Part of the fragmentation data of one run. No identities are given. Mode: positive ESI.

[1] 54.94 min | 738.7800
above 50% of base peak:
679.667,695.750
20-50%:
597.738
5-20%:
680.656,721.202,738.780

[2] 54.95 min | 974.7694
above 50% of base peak:
495.264
20-50%:
439.203,551.328
5-20%:
368.388,607.388
below 5%:
383.139

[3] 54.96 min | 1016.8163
above 50% of base peak:
963.094,999.417
20-50%:
414.434,430.442,532.822,649.731,654.915,691.969,735.785,750.911,904.990,954.902,985.073,998.447

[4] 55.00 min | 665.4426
above 50% of base peak:
608.562,609.565,647.715
20-50%:
646.768
5-20%:
342.318,459.461,552.529,553.563,580.571,581.688,607.616,648.822
below 5%:
544.524,630.727

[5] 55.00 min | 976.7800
above 50% of base peak:
281.247,309.278
5-20%:
495.265,496.268,497.272,552.331
below 5%:
440.206,553.331

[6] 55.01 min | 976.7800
above 50% of base peak:
608.645,609.633
20-50%:
607.660
5-20%:
551.519,552.550,553.558
below 5%:
496.439,610.435

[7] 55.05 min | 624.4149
above 50% of base peak:
568.641,606.802
20-50%:
561.882,607.770
5-20%:
407.017,424.756,564.719,565.886,566.795,567.698,579.888,588.822,589.864,592.727

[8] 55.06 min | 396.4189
above 50% of base peak:
241.270,324.355,327.220
20-50%:
102.112,201.207,226.113,233.273,249.209,254.721,256.314,303.780,328.759

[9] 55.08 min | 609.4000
above 50% of base peak:
553.486
20-50%:
552.559
5-20%:
496.445,497.443,551.598
below 5%:
554.105,590.798,591.757

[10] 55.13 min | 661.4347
above 50% of base peak:
605.585
5-20%:
643.819
below 5%:
549.622,606.521,642.737

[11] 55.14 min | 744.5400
above 50% of base peak:
603.743
5-20%:
184.146,601.839,602.755
below 5%:
185.103

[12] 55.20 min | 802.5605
above 50% of base peak:
617.781
20-50%:
184.138,468.491,661.879,784.857
5-20%:
603.739,660.998,743.215,743.956,744.835,784.200
below 5%:
617.122,619.611,704.877

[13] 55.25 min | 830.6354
above 50% of base peak:
645.781,771.807
20-50%:
184.093,772.736,813.062
5-20%:
575.786,644.958,647.750,717.772,718.839,732.863,743.686,770.927,812.257

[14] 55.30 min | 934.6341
above 50% of base peak:
748.838,911.371,917.125
20-50%:
603.797,823.282,875.026,877.025,882.057,899.848,909.347,916.106,918.253,919.038
5-20%:
694.673

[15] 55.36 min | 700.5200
above 50% of base peak:
364.442,365.432
20-50%:
366.414,681.767,682.792
5-20%:
335.411,390.464,391.456,392.480
below 5%:
367.030,559.728

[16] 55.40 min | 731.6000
above 50% of base peak:
184.128
20-50%:
713.846
5-20%:
184.842

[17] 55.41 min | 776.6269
above 50% of base peak:
184.073
20-50%:
185.077,186.077
5-20%:
187.081
below 5%:
95.086,109.101

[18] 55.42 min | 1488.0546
above 50% of base peak:
716.833,772.827
20-50%:
698.733
5-20%:
605.696,718.807,719.853,730.883,742.776,746.906,768.950,784.906,786.833,955.874,1013.068

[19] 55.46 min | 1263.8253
above 50% of base peak:
646.908,923.837,932.039,1016.068,1249.149
20-50%:
647.944,648.870,817.625,865.219,973.289,981.089,1050.587,1152.285,1208.623

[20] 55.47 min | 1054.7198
above 50% of base peak:
568.791
20-50%:
550.870,730.921,892.894
5-20%:
730.079,1037.008
below 5%:
569.784

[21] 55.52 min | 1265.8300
above 50% of base peak:
1206.866,1247.276,1248.542
20-50%:
336.668,594.186,662.609,673.211,830.937,839.647,974.974,1119.045,1169.504
5-20%:
763.962,1152.295

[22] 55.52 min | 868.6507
above 50% of base peak:
683.831,810.880
20-50%:
184.158,850.987
5-20%:
561.621,589.693,627.608,673.972,674.715,682.868,737.927,755.910,756.867,851.976

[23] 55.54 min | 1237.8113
above 50% of base peak:
609.567,774.615,785.046,810.857,811.905,884.588,886.853,922.871,942.845,996.883,1007.941,1053.045,1107.898,1126.158

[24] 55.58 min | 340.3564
above 50% of base peak:
323.280
20-50%:
296.677
5-20%:
102.134,112.026,140.157,294.947,325.230
below 5%:
214.185,278.346,285.739,295.898,324.118

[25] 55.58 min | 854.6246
above 50% of base peak:
561.730,836.865
20-50%:
702.807
5-20%:
276.205,294.261,543.801,614.590,756.823

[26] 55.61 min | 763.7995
above 50% of base peak:
184.073
5-20%:
120.966,146.982,164.008,185.077,186.077,383.405,601.518,623.498,705.482
below 5%:
559.507,581.486,721.474

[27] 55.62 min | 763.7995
above 50% of base peak:
623.829,705.737,721.729
20-50%:
579.788
5-20%:
184.148,578.766,706.820,722.478,746.956
below 5%:
384.903,577.849,581.739,641.791

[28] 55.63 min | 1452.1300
above 50% of base peak:
718.820,734.816
5-20%:
716.813,717.850,732.843,735.813,748.823,917.890
below 5%:
719.849,733.998,901.998,1393.556

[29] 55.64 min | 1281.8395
above 50% of base peak:
744.873
20-50%:
665.876,678.610,776.082,802.904,1079.441,1264.086,1264.757
5-20%:
531.692,872.763,980.147,990.079,1010.096,1152.772

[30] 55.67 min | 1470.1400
above 50% of base peak:
734.869,735.853
20-50%:
736.824
5-20%:
748.878,749.878,918.971,1410.462
below 5%:
750.855,917.909

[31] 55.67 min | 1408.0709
above 50% of base peak:
734.831
5-20%:
692.855,716.748,735.895,749.854,810.962,824.366,1272.971,1297.428,1306.943,1311.427,1391.637
below 5%:
674.611,720.861

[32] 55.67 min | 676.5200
above 50% of base peak:
311.257,312.261,313.264
5-20%:
97.930,99.883,125.094,135.117,136.119,184.073,196.882,252.928,267.284,364.263,365.268

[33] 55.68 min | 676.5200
above 50% of base peak:
364.363,365.366,366.365
20-50%:
312.336,658.708
5-20%:
311.329,313.339,657.764
below 5%:
390.454,391.379,535.727

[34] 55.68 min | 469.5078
above 50% of base peak:
451.546,452.660
5-20%:
189.213,367.667,424.802,433.711,437.697,439.478,453.419
below 5%:
354.339,366.688,434.709,461.337

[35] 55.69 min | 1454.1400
above 50% of base peak:
718.838,719.816,734.831,735.831
20-50%:
720.799
5-20%:
732.826,733.867,736.815,748.850,749.842,917.950,918.915,1394.428
below 5%:
902.951

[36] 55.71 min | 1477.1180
above 50% of base peak:
734.801,744.858
20-50%:
735.849,742.804,743.841
5-20%:
719.829,736.842,748.796,749.843,757.832,758.882,917.909,1419.503
below 5%:
718.849

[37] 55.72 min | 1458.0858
above 50% of base peak:
716.807,734.851,742.793
20-50%:
575.853,601.762,720.803,722.858,736.842,900.227
5-20%:
721.889,735.767,739.934,784.841,1413.083

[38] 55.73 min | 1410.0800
above 50% of base peak:
735.860,858.874,859.856
20-50%:
718.823,734.906,736.846
5-20%:
692.877,706.815,784.855,810.939,850.659,925.719,1225.225,1245.394

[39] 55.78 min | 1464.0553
above 50% of base peak:
674.692,718.888,719.906,744.844,745.835
20-50%:
605.852,720.861,730.877,734.918,746.854,758.957,1013.051
5-20%:
743.881,790.840

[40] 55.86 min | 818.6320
above 50% of base peak:
633.816
5-20%:
184.132,631.823,632.823,760.864,800.831
below 5%:
634.759

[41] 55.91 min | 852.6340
above 50% of base peak:
117.139,184.073
20-50%:
311.294
5-20%:
118.142,185.076,283.263,426.467
below 5%:
320.160,427.465,667.463,713.644

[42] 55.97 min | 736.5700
above 50% of base peak:
184.073
20-50%:
185.077
5-20%:
186.077

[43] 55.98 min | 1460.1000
above 50% of base peak:
760.879
5-20%:
718.737,742.808,761.777,1151.227,1357.904,1381.195,1401.629
below 5%:
307.796,717.029,744.949,757.083,1205.077,1425.527

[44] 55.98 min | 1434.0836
above 50% of base peak:
716.821,761.005
20-50%:
762.760,842.267
5-20%:
447.733,461.347,687.675,702.276,716.116,731.762,735.109,761.811,1292.585,1329.553

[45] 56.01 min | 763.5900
above 50% of base peak:
184.114
20-50%:
185.089,186.083

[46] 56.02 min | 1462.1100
above 50% of base peak:
884.849,885.907
5-20%:
308.206,718.810,719.797,742.886,744.197,744.946,745.898,760.834,761.965,762.914
below 5%:
1296.616,1348.178

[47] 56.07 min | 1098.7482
above 50% of base peak:
612.793
20-50%:
774.932,936.958
5-20%:
594.910,1081.193
below 5%:
613.698,774.134

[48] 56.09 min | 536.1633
above 50% of base peak:
281.051,299.062
20-50%:
149.045,344.976,415.036
5-20%:
167.055,221.084,223.064,239.095,341.018,359.029
below 5%:
225.043,340.321

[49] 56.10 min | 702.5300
above 50% of base peak:
311.257,312.261,313.264
5-20%:
131.934,281.047,356.025,391.282,392.280,430.488,446.790,491.467,508.497,583.468,656.691

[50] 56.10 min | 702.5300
above 50% of base peak:
390.433,391.438,392.439
20-50%:
684.773
5-20%:
311.383,313.367,683.833
below 5%:
364.405

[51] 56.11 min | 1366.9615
above 50% of base peak:
739.919,760.933,761.872,810.902,812.056,861.022
20-50%:
378.330,420.240,762.946,904.435,1185.071,1203.726,1223.649,1296.668

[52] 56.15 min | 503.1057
above 50% of base peak:
149.045,299.061,344.976
20-50%:
167.055,281.051,415.035
5-20%:
221.084,239.094,341.017,359.028
below 5%:
326.967

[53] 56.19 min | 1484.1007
above 50% of base peak:
760.882
5-20%:
723.349,762.965,763.810,782.918,783.815,784.749,1202.298,1434.067,1461.251
below 5%:
822.778,1137.990,1329.492,1425.481

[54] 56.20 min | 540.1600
above 50% of base peak:
149.045,151.041,283.048,301.059
20-50%:
285.045,299.061,300.062,302.059,303.056,346.974,348.971,419.032
5-20%:
167.055,284.049

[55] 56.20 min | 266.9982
above 50% of base peak:
100.876,165.849,168.138,210.185
20-50%:
109.148,187.984

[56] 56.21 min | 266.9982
above 50% of base peak:
249.276
5-20%:
152.027,180.210,194.041,211.215,240.921,250.305
below 5%:
95.131,149.031,179.202

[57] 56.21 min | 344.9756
above 50% of base peak:
200.919,225.929,264.028,280.801,329.241
20-50%:
92.981,111.059,129.011,139.922,165.169,211.903,215.819,223.253,300.299

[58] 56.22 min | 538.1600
above 50% of base peak:
149.045,283.048,299.061,301.058,417.034
20-50%:
167.055,281.051,300.062,346.973,361.026
5-20%:
151.041,221.084,223.065,282.051

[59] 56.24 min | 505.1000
above 50% of base peak:
149.045,301.058
20-50%:
151.042,167.055,281.050,283.048,299.062,346.974,417.036
5-20%:
300.061,344.975,345.976,361.027,445.270

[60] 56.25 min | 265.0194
above 50% of base peak:
207.247
20-50%:
181.212
5-20%:
62.973,106.002,123.088,155.153,165.205,172.208,179.054,224.243,244.955,250.150,257.014,258.036

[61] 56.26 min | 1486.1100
above 50% of base peak:
761.839,786.894
20-50%:
718.866,757.091,760.922,762.724,1242.682
5-20%:
601.935,701.849,763.622,1053.634,1302.372,1439.572,1459.240

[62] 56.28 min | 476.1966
above 50% of base peak:
149.045,221.084,225.043,299.061
20-50%:
167.055,239.094,281.051,295.103
5-20%:
209.011,285.010,355.068,369.123
below 5%:
109.101,123.117

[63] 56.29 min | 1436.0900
above 50% of base peak:
718.871,761.874,965.689,1377.175
20-50%:
420.206,760.802,786.917,859.014,1019.646,1040.915,1297.486,1385.942,1419.614
5-20%:
1268.667

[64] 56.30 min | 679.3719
above 50% of base peak:
662.405
20-50%:
322.174
5-20%:
623.612,661.068
below 5%:
537.822,622.685

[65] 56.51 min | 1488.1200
above 50% of base peak:
787.955,788.921,885.078
20-50%:
786.833,885.774,910.957,912.220,1468.090
5-20%:
701.810,744.779,804.389,892.506,1375.623,1458.248

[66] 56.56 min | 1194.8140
above 50% of base peak:
729.579,731.655,785.407,841.483,897.539
20-50%:
619.513,675.576
5-20%:
563.510,786.296,787.703,842.264,896.299,899.914,953.705

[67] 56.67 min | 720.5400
above 50% of base peak:
579.786
20-50%:
184.182,578.782
5-20%:
577.748
below 5%:
185.144

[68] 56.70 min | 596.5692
above 50% of base peak:
538.721,578.727
20-50%:
579.736
5-20%:
364.671,496.758,519.853,521.027,533.752,540.631,549.883,551.793,552.909,561.757,580.729

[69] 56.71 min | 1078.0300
above 50% of base peak:
574.933,592.979
20-50%:
501.609,520.543,538.844,744.976,927.207,940.799,1024.626,1061.247
5-20%:
467.747,746.815,775.903,1019.286

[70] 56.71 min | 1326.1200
above 50% of base peak:
786.817
20-50%:
787.821,788.827
5-20%:
540.821,760.895

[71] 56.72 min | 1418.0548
above 50% of base peak:
577.727,718.787
20-50%:
700.718
5-20%:
364.389,718.146,941.041
below 5%:
337.378,559.743

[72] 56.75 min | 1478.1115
above 50% of base peak:
718.782,760.897,761.845
20-50%:
692.941,693.797,719.859,786.937
5-20%:
732.825,734.899,735.726,762.760,775.907,902.826,944.103

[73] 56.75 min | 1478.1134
above 50% of base peak:
760.849
20-50%:
692.802,718.934,786.873
5-20%:
717.757,744.836,750.937,752.901,774.882,969.876,1272.679
below 5%:
732.948,762.969,943.966

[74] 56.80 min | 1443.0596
above 50% of base peak:
577.703,718.703,726.836
20-50%:
967.028
5-20%:
390.452,578.761,585.665,719.912,724.890,725.914,786.998,787.873
below 5%:
579.770,720.825

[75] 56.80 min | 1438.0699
above 50% of base peak:
577.730,578.724,719.730
20-50%:
579.718,718.719,720.737

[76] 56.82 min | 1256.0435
above 50% of base peak:
1238.336
20-50%:
654.033,718.944,760.968,786.821,880.932,1149.198
5-20%:
273.731,695.618,720.499,1107.878,1154.333,1207.654,1213.526

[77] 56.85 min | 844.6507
above 50% of base peak:
659.854,786.861
5-20%:
657.888,658.986,784.975,785.795,826.975
below 5%:
401.124,601.835,634.479,787.578

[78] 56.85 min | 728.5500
above 50% of base peak:
337.273,338.277,339.280
5-20%:
95.085,292.299,293.303,340.293,341.296,390.278,391.279,392.283
below 5%:
97.101,109.101,294.307

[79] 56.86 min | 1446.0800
above 50% of base peak:
577.840,578.744,719.817,727.814
20-50%:
390.456,579.746,718.824,720.776,726.850,728.875
5-20%:
585.902,967.257,968.094,969.137

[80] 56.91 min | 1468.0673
above 50% of base peak:
577.710,750.748
20-50%:
718.794
5-20%:
361.387,603.851,627.807,700.868,732.841,768.783,967.200
below 5%:
609.746,734.866,744.942,991.218

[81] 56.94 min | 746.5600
above 50% of base peak:
605.748
5-20%:
184.130,603.764,604.765

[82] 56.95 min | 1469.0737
above 50% of base peak:
603.784,726.868,744.831
20-50%:
390.454
5-20%:
577.766,578.861,718.724,719.922,720.863,744.190,750.822,751.839,752.809,993.172

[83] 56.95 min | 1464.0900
above 50% of base peak:
578.755,603.764,604.870,605.827,745.850
20-50%:
577.713,579.748,718.728,719.785,720.803,744.891,746.807
below 5%:
717.256,1323.373

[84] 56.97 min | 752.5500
above 50% of base peak:
390.404,391.384,392.389
20-50%:
362.392,611.722,734.756
5-20%:
361.372,363.393
below 5%:
733.794

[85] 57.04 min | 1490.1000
above 50% of base peak:
603.734,604.727,745.731
20-50%:
605.786,744.677,746.747

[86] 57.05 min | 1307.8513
above 50% of base peak:
1017.169,1052.246
20-50%:
522.726,768.845,770.927,786.895,1015.144,1016.030,1156.184,1164.399,1249.225,1274.926,1290.497
5-20%:
816.766

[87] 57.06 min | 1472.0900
above 50% of base peak:
603.739,604.743,745.792
20-50%:
605.823,726.854,727.787,728.837,744.746,746.819
5-20%:
391.403,992.983,994.112,995.084
below 5%:
586.780

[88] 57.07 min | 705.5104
above 50% of base peak:
184.097,647.698
20-50%:
563.734,649.694,686.910,687.829
5-20%:
185.043,562.877,564.786,593.642,607.726,645.875,648.706,688.851

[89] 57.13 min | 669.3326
above 50% of base peak:
295.353,652.495
20-50%:
340.167,651.803
5-20%:
650.701
below 5%:
295.961

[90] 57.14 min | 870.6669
above 50% of base peak:
685.869,812.952
20-50%:
184.173,810.966,811.957,852.931
5-20%:
683.975,684.895,687.878,758.992,796.864,809.020,839.089,852.258

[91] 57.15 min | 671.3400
above 50% of base peak:
654.399
20-50%:
295.358
5-20%:
340.132,341.088,342.178,653.271
below 5%:
540.822,652.324,655.320

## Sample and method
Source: Homo sapiens
Mass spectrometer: LTQ Orbitrap Velos
Sample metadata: material: primary human airway epithelial cells; treatment: icMERS-CoV infection; method: lipidomics LC-MS/MS positive mode, HSS T3 column, LTQ Orbitrap Velos; time: 36 h
Data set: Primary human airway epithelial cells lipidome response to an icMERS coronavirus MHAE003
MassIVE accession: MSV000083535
